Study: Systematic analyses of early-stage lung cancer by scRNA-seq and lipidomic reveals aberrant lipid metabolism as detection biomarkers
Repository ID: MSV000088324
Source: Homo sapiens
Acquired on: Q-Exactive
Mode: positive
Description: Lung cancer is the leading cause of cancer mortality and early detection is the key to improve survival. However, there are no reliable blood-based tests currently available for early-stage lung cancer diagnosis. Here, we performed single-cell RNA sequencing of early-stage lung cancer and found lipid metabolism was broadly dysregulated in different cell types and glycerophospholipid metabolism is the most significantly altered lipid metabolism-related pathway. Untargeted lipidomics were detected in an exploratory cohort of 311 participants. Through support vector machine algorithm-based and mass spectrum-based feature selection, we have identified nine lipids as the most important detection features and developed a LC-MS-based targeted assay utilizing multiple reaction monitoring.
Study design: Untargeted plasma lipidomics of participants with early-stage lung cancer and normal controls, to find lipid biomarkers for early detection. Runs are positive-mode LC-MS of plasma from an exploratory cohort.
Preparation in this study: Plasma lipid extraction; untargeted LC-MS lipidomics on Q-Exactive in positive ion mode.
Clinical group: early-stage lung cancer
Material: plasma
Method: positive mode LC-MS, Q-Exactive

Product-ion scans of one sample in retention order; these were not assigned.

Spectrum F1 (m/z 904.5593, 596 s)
71.0737,1
86.0972,19
125.0003,10
184.0738,100
185.0772,4
198.0893,2
904.5643,14

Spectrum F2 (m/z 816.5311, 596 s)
59.0612,2
60.0815,4
71.0737,2
86.0972,27
91.9304,5
104.1074,2
125.0003,13
184.0739,100
185.0770,4
598.5132,2
780.5552,1
816.5315,16

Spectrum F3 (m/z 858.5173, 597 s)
60.0817,4
71.0736,2
86.0972,23
87.1002,2
91.9283,2
91.9346,1
104.1073,2
125.0002,10
184.0738,100
185.0774,4
198.0893,3
413.2679,4
858.5188,17

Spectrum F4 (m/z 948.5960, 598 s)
71.0738,1
86.0972,16
91.9295,2
98.9847,1
104.1079,2
125.0003,10
184.0738,100
185.0774,3
890.5458,21
891.5487,7

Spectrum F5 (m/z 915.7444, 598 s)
71.0736,2
86.0972,26
91.9291,3
125.0002,11
146.9822,5
184.0738,100
185.0777,3
469.3739,67
470.3770,15
657.5079,8
658.5098,8
659.5076,3
848.5558,3
856.4532,2

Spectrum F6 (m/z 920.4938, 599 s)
71.0738,2
86.0972,20
87.1003,1
91.9300,1
98.9846,1
104.1075,1
125.0002,11
184.0738,100
185.0773,5
884.5146,1
920.4977,8

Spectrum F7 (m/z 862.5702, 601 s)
60.0817,3
71.0736,1
86.0972,20
87.1004,1
98.9845,1
104.1076,2
125.0002,11
184.0738,100
185.0772,5
862.5704,3

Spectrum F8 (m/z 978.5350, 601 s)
71.0737,3
86.0972,25
91.9324,2
98.9846,1
104.1075,2
125.0003,14
184.0738,100
185.0767,5
198.0897,2
920.4903,4
978.5352,20

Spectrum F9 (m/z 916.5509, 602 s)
71.0738,3
86.0972,24
125.0003,11
146.9823,5
184.0739,100
185.0776,5
469.3193,4
469.3771,22
470.3233,3
470.3697,7
657.5074,5
658.5103,7
880.5817,4
916.5439,12

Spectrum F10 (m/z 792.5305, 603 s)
59.0610,1
60.0817,4
71.0738,2
81.0705,1
86.0972,24
88.0603,1
104.1073,2
125.0003,12
184.0739,100
185.0776,3
792.5323,23

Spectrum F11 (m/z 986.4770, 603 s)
71.0738,2
86.0972,22
87.1004,1
98.9847,2
104.1075,2
125.0003,13
184.0739,100
185.0772,6
198.0894,1
914.5211,1
950.5073,2
951.5062,1
986.4819,15

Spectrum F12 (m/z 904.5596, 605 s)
86.0972,17
91.9302,5
125.0003,9
184.0739,100
185.0774,4
198.0893,2
904.5660,14

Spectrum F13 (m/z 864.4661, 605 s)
60.0816,4
71.0737,2
86.0972,20
87.1003,1
91.9323,4
104.1075,2
125.0003,10
184.0738,100
185.0772,9

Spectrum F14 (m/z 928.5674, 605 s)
71.0738,1
86.0972,24
104.1074,3
125.0002,10
146.9823,1
184.0738,100
185.0770,3
870.5931,3
928.5567,12

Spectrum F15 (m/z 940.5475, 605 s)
71.0736,4
86.0972,29
91.9311,1
98.9846,2
104.1080,1
125.0003,12
146.9822,7
184.0739,100
185.0768,5
649.4789,4
683.5170,3
685.5405,12
686.5488,2
881.4609,4

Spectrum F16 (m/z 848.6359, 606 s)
60.0817,3
71.0738,2
86.0972,19
104.1075,1
125.0003,10
146.9818,2
184.0738,100
185.0774,4
627.4978,1
784.5862,7
785.5894,2
816.6107,5
817.6169,1

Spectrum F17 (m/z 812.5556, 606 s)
59.0612,3
60.0816,3
86.0972,16
91.9299,3
125.0002,11
184.0738,100
185.0766,3
812.5610,9

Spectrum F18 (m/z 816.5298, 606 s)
59.0611,3
60.0816,5
71.0739,1
86.0972,21
91.9315,2
104.1075,1
125.0004,11
184.0498,1
184.0739,100
185.0781,2
186.0806,1
729.5811,1
807.1869,1
816.5303,12

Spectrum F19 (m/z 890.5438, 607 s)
71.0738,2
86.0972,18
91.9321,1
98.9845,1
104.1078,1
125.0003,11
184.0738,100
185.0771,3
890.5462,12

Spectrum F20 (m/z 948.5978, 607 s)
71.0738,2
86.0972,17
98.9513,1
104.1074,1
125.0003,11
184.0738,100
185.0770,3
890.5462,23
891.5485,9

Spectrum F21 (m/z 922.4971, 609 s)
71.0739,2
86.0972,20
87.1005,3
91.9315,1
98.9847,1
104.1076,1
125.0002,12
184.0738,100
185.0774,9
186.0785,1

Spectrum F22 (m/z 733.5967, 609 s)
59.0612,3
86.0972,13
89.0602,1
104.1072,1
108.9645,1
124.9999,7
126.9824,2
184.0739,100
185.0779,2
675.5433,10
676.5480,2

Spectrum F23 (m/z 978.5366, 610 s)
71.0735,2
86.0972,24
87.1004,1
91.9297,3
104.1072,2
125.0002,11
139.0159,2
184.0738,100
185.0772,6
198.0895,4
920.5668,3
942.5674,2
978.5374,20

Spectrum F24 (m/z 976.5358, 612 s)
71.0734,3
86.0972,22
98.9845,2
125.0003,12
139.0163,1
184.0738,100
185.0781,3
198.0894,5
918.5887,4
940.5614,1
976.5386,24

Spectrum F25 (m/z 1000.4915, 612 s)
71.0737,2
86.0972,27
91.9299,2
98.9846,2
104.1076,2
125.0003,13
146.9820,2
184.0738,100
185.0776,5
198.0900,1
384.6953,1
577.0060,1
945.0964,2
1000.4970,15

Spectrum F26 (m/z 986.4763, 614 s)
71.0737,2
86.0972,20
91.9314,4
98.9847,1
104.1075,1
125.0003,14
184.0738,100
185.0771,6
950.5057,2
986.4831,12

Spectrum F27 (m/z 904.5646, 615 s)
71.0737,2
86.0971,24
91.9318,4
104.1075,2
125.0003,11
139.0154,1
184.0737,100
185.0774,4
198.0887,8
286.9910,6
626.5201,2
627.5198,1
826.0103,1
904.5631,14

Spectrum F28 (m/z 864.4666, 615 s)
60.0815,4
71.0737,1
86.0972,23
87.1004,1
91.9320,7
98.9847,1
125.0003,11
184.0498,1
184.0738,100
185.0772,6
729.8115,1

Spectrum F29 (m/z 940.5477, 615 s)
71.0738,2
86.0971,22
91.9282,6
91.9344,5
125.0002,13
146.9819,6
167.0172,1
184.0738,100
185.0761,5
412.3148,2
649.4769,2
652.3163,1
685.5336,6
940.5535,14

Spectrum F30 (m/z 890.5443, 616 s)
71.0739,2
86.0972,19
98.9846,1
104.1076,2
125.0002,11
184.0737,100
185.0774,3
890.5453,14

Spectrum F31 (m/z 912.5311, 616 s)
71.0736,4
86.0971,33
91.9275,2
91.9340,3
125.0002,12
146.9823,8
184.0738,100
185.0778,6
643.4871,4
657.5078,22
658.5128,7
853.4569,6
876.5728,2
912.5350,29

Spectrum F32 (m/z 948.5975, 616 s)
86.0972,19
91.9288,2
104.1076,1
125.0002,9
184.0738,100
185.0776,4
890.5450,22
891.5455,7

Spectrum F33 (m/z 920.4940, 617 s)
71.0737,1
86.0972,20
87.1003,1
98.9848,1
104.1077,1
125.0003,11
184.0738,100
185.0773,5

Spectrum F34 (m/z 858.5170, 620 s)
60.0815,3
86.0972,17
91.9305,5
104.1073,2
125.0002,11
146.9817,2
184.0737,100
185.0771,5
413.2640,5
469.3289,4
599.5050,5
723.5402,5
822.5386,2
858.5170,8

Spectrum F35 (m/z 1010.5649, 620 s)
71.0737,2
86.0972,25
91.9306,1
98.9849,1
104.1080,1
125.0004,14
146.9826,1
184.0738,100
185.0775,7
198.0892,3
974.5677,1
1010.5697,12

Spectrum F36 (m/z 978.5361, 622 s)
71.0738,3
86.0973,26
91.9315,2
98.9848,2
104.1077,2
125.0003,14
139.0160,2
184.0739,100
185.0773,5
198.0893,5
920.4950,6
921.5018,1
942.5528,2
978.5357,21

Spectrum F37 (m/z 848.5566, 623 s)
60.0817,4
71.0738,2
86.0972,20
104.1077,1
125.0003,11
146.9823,2
184.0738,100
185.0775,3
627.4980,1
628.4995,1
848.5561,8

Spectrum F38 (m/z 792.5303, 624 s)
60.0816,5
86.0972,29
125.0004,11
146.9821,6
184.0738,100
185.0770,4
310.3104,3
540.4753,10
541.4798,7
664.4680,3
665.4703,2
723.5427,10
724.5450,9
792.5303,20

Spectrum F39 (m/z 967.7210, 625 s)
71.0737,3
86.0972,21
91.9298,5
98.9846,1
125.0002,13
184.0739,100
185.0769,4
355.2837,5
377.2662,4
469.3297,43
470.3311,8
521.3823,37
522.3829,8
910.5107,2

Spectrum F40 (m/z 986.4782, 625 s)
71.0738,1
86.0972,23
91.9302,1
98.9848,1
104.1075,1
125.0002,13
184.0739,100
185.0774,6
540.4730,1
950.5002,1
986.4863,14

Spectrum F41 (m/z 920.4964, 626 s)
71.0739,2
86.0972,19
91.9337,1
104.1077,2
125.0003,12
184.0738,100
185.0774,5
920.4973,10

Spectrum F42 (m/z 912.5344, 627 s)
71.0737,1
86.0972,23
87.1004,2
91.9312,3
104.1073,1
125.0002,12
184.0738,100
185.0782,7
413.2676,17
414.2708,6
521.3826,15
522.3867,5
657.5077,5
912.5395,19

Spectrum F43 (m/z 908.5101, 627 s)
86.0972,20
91.9277,2
91.9340,3
98.9847,1
104.1074,1
125.0002,11
184.0738,100
185.0779,5
850.5504,1
908.5093,9

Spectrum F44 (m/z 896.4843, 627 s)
71.0736,2
86.0972,20
87.1003,2
104.1075,1
125.0002,10
184.0738,100
185.0776,7
896.4912,8

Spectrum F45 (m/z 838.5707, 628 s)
60.0817,3
71.0737,2
86.0972,18
91.9333,1
95.0862,1
102.0554,1
104.1075,2
125.0003,10
184.0738,100
185.0774,4
623.5029,2
838.5744,11

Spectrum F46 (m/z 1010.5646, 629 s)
71.0737,2
86.0972,23
91.9318,3
98.9847,2
104.1075,2
125.0002,15
184.0738,100
185.0775,5
198.0894,3
974.5892,3
1010.5652,15

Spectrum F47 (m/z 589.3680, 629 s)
57.0708,3
57.9318,2
88.1128,100
89.1161,31
90.1193,1
90.9773,4
91.9324,3
127.1122,4
327.2541,4
349.2341,1
355.2851,5
377.2668,4
521.3829,43
522.3865,10

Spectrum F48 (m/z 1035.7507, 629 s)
86.0972,19
91.9306,17
125.0002,7
184.0738,74
185.0769,2
334.8827,2
465.0791,2
481.7085,2
537.3564,100
537.4177,2
538.3607,19
566.8784,2
915.1457,2

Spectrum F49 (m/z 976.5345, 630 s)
71.0737,3
86.0972,27
91.9302,5
98.9846,2
104.1076,2
125.0003,12
139.0153,3
184.0738,100
185.0768,5
198.0891,11
735.1589,1
940.5535,3
941.5685,1
976.5395,28

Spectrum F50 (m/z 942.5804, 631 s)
71.0735,2
86.0972,25
98.9846,2
104.1077,3
125.0003,12
184.0739,100
185.0776,4
874.5761,4
875.5660,2
906.5973,5
907.6000,2

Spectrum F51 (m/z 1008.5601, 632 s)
71.0739,3
86.0972,21
91.9311,3
98.9845,2
104.1074,1
125.0003,14
184.0738,100
185.0770,3
198.0891,3
972.5839,3
973.5891,1
1008.5664,20

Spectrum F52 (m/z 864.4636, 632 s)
60.0815,3
71.0737,1
86.0972,22
91.9330,5
125.0003,13
184.0499,1
184.0739,100
185.0772,8
864.4545,9

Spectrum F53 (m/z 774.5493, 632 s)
60.0817,2
73.0290,1
86.0972,19
91.9305,3
95.0858,1
98.0044,1
125.0001,8
162.8413,1
184.0739,100
185.0772,3
309.1686,1
497.3785,2
599.1544,2

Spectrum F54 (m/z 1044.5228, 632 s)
86.0973,37
91.9281,3
91.9333,4
98.9851,3
125.0003,13
139.0155,3
184.0740,100
185.0773,3
198.0895,16
222.8135,2
648.4701,2
728.7156,2
925.6800,2
1044.5201,35

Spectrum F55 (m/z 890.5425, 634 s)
71.0740,2
86.0972,20
104.1076,2
125.0003,11
184.0738,100
185.0783,3
890.5470,12

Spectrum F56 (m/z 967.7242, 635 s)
71.0738,2
86.0971,20
91.9292,8
104.1076,1
125.0004,10
127.1125,1
184.0739,100
185.0769,5
355.2830,5
469.3298,49
470.3323,11
521.3818,45
522.3860,7
846.5330,1

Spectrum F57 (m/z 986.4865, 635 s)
86.0973,24
91.9308,1
104.1075,2
125.0003,10
184.0739,100
185.0771,6
538.5306,1
696.6008,1
783.6371,1
918.4670,1
986.4918,17

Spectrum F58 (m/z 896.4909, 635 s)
71.0738,1
86.0972,20
98.9849,1
104.1076,1
125.0003,11
184.0738,100
185.0773,6
896.4948,9

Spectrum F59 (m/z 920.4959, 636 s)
71.0737,2
86.0972,20
87.1004,1
91.9324,2
98.9846,1
104.1075,2
125.0002,13
146.9820,1
184.0738,100
185.0776,5
884.5269,1
920.5003,11

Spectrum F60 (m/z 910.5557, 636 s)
71.0737,2
86.0972,23
104.1074,2
125.0003,12
184.0739,100
185.0777,4
413.2675,6
521.3832,5
874.5645,2
910.5461,16

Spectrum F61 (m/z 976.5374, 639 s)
71.0736,2
86.0972,29
91.9282,3
91.9344,3
98.9848,2
104.1075,2
125.0003,15
184.0738,100
185.0773,3
198.0900,7
317.7076,1
908.5199,1
940.5541,2
976.5392,23

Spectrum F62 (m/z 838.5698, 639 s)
59.0612,1
60.0815,4
86.0972,21
91.9283,4
91.9345,2
95.0866,1
104.1075,1
125.0003,10
184.0739,100
185.0774,3
198.0898,3
623.5028,3
780.5541,3
838.5765,6

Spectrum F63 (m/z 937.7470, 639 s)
86.0972,31
91.9323,7
125.0001,12
127.1124,3
184.0738,100
185.0768,9
327.2537,2
355.2831,7
377.2662,3
439.2948,3
439.3553,72
440.3593,14
521.3823,68
522.3878,23

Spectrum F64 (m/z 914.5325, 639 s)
71.0737,3
86.0972,31
91.9277,2
91.9337,3
125.0002,16
146.9819,5
184.0739,100
185.0777,8
414.2682,2
627.4981,9
628.4937,3
846.5391,8
847.5369,2
914.5439,18

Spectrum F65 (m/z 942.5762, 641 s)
71.0736,2
86.0972,20
104.1079,2
125.0004,13
146.9819,2
184.0739,100
185.0770,5
874.5744,4
875.5738,2
906.6033,6
907.5984,3
942.5760,4

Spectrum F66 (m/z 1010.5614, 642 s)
71.0737,2
86.0972,23
87.1002,1
91.9314,2
98.9850,3
104.1074,1
125.0003,14
184.0738,100
185.0772,6
198.0896,3
972.5889,1
973.5911,1
974.5886,2
1010.5648,17

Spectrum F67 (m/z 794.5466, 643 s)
60.0817,4
71.0735,2
86.0973,24
91.9305,3
125.0003,11
184.0739,100
185.0773,3
794.5485,20

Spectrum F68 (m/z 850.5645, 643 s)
60.0817,4
71.0738,2
86.0972,19
87.1006,2
104.1075,2
125.0003,10
146.9821,4
184.0738,100
185.0773,8
186.0781,1
778.5350,1
817.6158,1
850.5668,5

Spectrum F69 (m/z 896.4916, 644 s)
71.0738,2
86.0972,19
87.1003,1
98.9846,1
104.1077,2
125.0003,11
184.0739,100
185.0773,6
896.4950,11

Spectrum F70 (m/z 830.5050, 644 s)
60.0817,4
71.0738,2
86.0972,19
104.1076,2
125.0003,10
184.0738,100
185.0774,6
756.5553,3
757.5566,2
794.5306,1

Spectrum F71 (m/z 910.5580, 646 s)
71.0737,2
86.0972,23
87.1003,2
91.9307,3
98.9849,2
104.1075,1
125.0003,12
184.0738,100
185.0777,5
874.5648,2

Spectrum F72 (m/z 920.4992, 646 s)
71.0737,2
86.0972,19
91.9324,2
104.1074,1
125.0003,12
146.9819,2
184.0739,100
185.0773,4
848.5526,2
884.5385,2
920.4956,8

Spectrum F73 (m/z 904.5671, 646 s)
71.0738,1
86.0972,22
91.9286,8
91.9348,3
98.9850,1
125.0004,10
146.9821,4
156.8967,1
184.0738,100
185.0776,5
242.0335,1
471.4961,1
627.4902,1
904.5632,14

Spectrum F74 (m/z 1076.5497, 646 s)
86.0973,28
91.9296,4
91.9346,1
98.9845,2
104.1076,2
125.0002,18
126.0044,1
184.0738,100
185.0772,5
724.3042,1
786.4682,1
963.1729,1
1071.2709,1
1076.5551,27

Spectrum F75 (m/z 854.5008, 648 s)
60.0816,3
71.0738,2
86.0972,24
87.1003,1
91.9293,7
125.0004,10
146.9825,6
184.0737,100
185.0775,11
186.0788,1
779.5441,4
780.5513,5
781.5461,1
854.5009,2

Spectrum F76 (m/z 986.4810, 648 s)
71.0738,2
86.0971,30
91.9316,2
125.0003,13
146.9820,2
184.0737,100
185.0771,3
754.4772,2
778.5378,2
823.6083,2
919.4752,2
919.8807,2
950.5184,2
986.4929,12

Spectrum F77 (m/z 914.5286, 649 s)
71.0738,3
86.0972,30
87.1007,1
91.9303,3
95.0864,1
125.0004,12
146.9823,9
184.0737,100
185.0774,10
186.0787,2
627.4970,10
628.4941,3
846.5372,16
847.5424,7

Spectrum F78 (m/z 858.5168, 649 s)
60.0816,2
86.0973,19
91.9312,5
104.1074,2
107.0478,1
125.0002,12
184.0739,100
185.0782,2
212.0223,1
214.8818,1
413.2693,2
500.9419,1
754.5336,2
858.5175,2

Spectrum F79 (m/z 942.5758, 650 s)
71.0739,2
86.0972,22
91.9297,2
98.9847,2
125.0003,11
146.9820,2
184.0738,100
185.0775,3
198.0892,1
874.5695,4
906.6007,7
907.6092,2
942.5845,5

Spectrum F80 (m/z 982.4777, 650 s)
71.0737,2
86.0972,29
91.9284,2
91.9340,2
125.0002,14
146.9823,2
184.0738,100
185.0768,5
198.0898,1
627.4960,4
846.5366,7
924.4894,1
946.5200,1
982.4894,16

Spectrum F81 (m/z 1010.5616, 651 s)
71.0739,3
86.0972,22
87.1003,1
98.9848,3
104.1078,2
125.0003,15
184.0739,100
185.0775,6
198.0898,2
942.5478,1
973.5946,1
974.5851,2
1010.5654,19

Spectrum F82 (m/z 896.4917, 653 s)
71.0738,2
86.0972,20
87.1004,2
98.9850,1
104.1078,1
125.0003,12
184.0738,100
185.0776,5
896.4938,12

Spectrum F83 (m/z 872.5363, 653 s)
71.0736,2
86.0972,20
91.9284,2
104.1077,2
125.0003,11
146.9821,3
184.0739,100
185.0775,3
872.5369,12

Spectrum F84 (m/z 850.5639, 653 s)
60.0817,4
71.0737,2
86.0972,22
87.1003,2
91.9335,1
125.0003,11
146.9820,9
184.0738,100
185.0776,7
186.0786,1
595.4708,2
778.5365,3
817.6140,1
850.5656,6

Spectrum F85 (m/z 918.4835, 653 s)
71.0737,2
86.0972,31
87.1005,2
91.9287,3
91.9348,1
104.1075,1
125.0003,14
146.9821,13
184.0739,100
185.0780,3
625.4805,8
626.4854,4
859.4011,3
918.4761,19

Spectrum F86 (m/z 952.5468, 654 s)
71.0739,1
86.0973,16
91.9295,4
125.0005,10
184.0739,100
185.0772,4
894.4985,23
895.5015,9

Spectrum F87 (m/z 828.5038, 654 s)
60.0817,4
71.0739,1
86.0972,17
125.0003,10
184.0738,100
185.0774,6
186.0781,1
756.5563,6
757.5587,2
792.5327,2
828.5078,3

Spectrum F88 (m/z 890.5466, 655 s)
71.0738,1
86.0972,18
91.9306,3
104.1075,1
125.0004,9
184.0739,100
185.0776,6
890.5456,11

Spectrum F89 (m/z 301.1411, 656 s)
91.9279,3
91.9341,3
102.0917,1
106.0654,5
164.9202,1
301.1418,100

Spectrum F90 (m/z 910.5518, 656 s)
71.0736,2
86.0972,24
91.9306,3
104.1075,2
125.0003,13
184.0738,100
185.0773,4
874.5710,2
910.5496,17

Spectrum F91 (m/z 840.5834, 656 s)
59.0612,2
60.0816,4
71.0738,1
86.0972,19
91.9273,3
91.9337,5
102.0006,1
104.1077,1
125.0003,11
184.0738,100
185.0771,7
781.5538,1
840.5855,5
